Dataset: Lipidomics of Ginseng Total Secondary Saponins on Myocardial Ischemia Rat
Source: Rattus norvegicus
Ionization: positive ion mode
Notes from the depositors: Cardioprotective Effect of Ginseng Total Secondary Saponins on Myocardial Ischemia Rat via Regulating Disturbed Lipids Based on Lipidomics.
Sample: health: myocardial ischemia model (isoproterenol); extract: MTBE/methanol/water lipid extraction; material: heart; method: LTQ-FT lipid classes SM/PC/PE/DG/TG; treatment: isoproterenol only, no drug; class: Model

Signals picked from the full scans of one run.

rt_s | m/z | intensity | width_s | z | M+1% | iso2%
1006 | 834.791 | 2.5e4 | 9 | - | - | -
1010 | 898.785 | 1.6e4 | 25 | - | - | -
1011 | 864.801 | 1.4e5 | 8 | 1 | 56 | 18
1011 | 916.832 | 6.6e4 | 7 | 1 | 73 | 20
1011 | 838.785 | 3.9e4 | 7 | 1 | 58 | -
1011 | 900.801 | 2.6e4 | 26 | - | - | -
1011 | 896.772 | 1.6e4 | 5 | - | - | -
1011 | 849.773 | 1.4e4 | 19 | - | - | -
1012 | 890.816 | 1.9e5 | 9 | 1 | 58 | 18
1012 | 885.730 | 2.1e4 | 6 | 1 | 70 | -
1013 | 911.745 | 2.6e4 | 8 | 1 | 69 | -
1013 | 930.838 | 1.7e4 | 16 | - | - | -
1015 | 590.237 | 1.2e4 | 12 | - | - | -
1016 | 886.821 | 1.3e4 | 9 | 1 | 46 | -
1018 | 912.838 | 2.7e4 | 7 | 1 | 58 | -
1019 | 874.786 | 4.0e4 | 26 | - | - | -
1019 | 717.467 | 1.9e4 | 11 | - | - | -
1019 | 872.770 | 1.8e4 | 16 | - | - | -
1019 | 899.787 | 9.9e3 | 14 | - | - | -
1021 | 701.493 | 8.0e4 | 21 | - | - | -
1021 | 848.770 | 2.3e4 | 22 | - | - | -
1023 | 895.714 | 1.0e4 | 15 | - | - | -
1028 | 680.515 | 4.8e4 | 25 | - | - | -
1029 | 930.848 | 1.6e5 | 12 | - | - | -
1029 | 814.577 | 9.8e4 | 17 | 1 | 50 | -
1029 | 883.772 | 6.7e4 | 14 | 1 | 70 | -
1029 | 900.749 | 5.0e4 | 17 | - | - | -
1029 | 793.599 | 4.3e4 | 23 | - | - | -
1029 | 926.765 | 4.2e4 | 19 | - | - | -
1029 | 702.497 | 3.1e4 | 17 | - | - | -
1031 | 956.863 | 2.7e4 | 9 | - | - | -
1032 | 878.816 | 1.4e6 | 13 | 1 | 65 | 18
1032 | 931.851 | 1.0e5 | 14 | 1 | 30 | -
1032 | 907.841 | 4.9e4 | 12 | - | - | -
1032 | 439.408 | 4.4e4 | 10 | - | - | -
1032 | 452.416 | 3.6e4 | 11 | - | - | -
1032 | 852.801 | 4.2e5 | 13 | 1 | 59 | 19
1036 | 899.745 | 8.6e4 | 18 | - | - | -
1036 | 909.787 | 6.6e4 | 15 | 1 | 66 | -
1036 | 879.782 | 2.3e4 | 14 | - | - | -
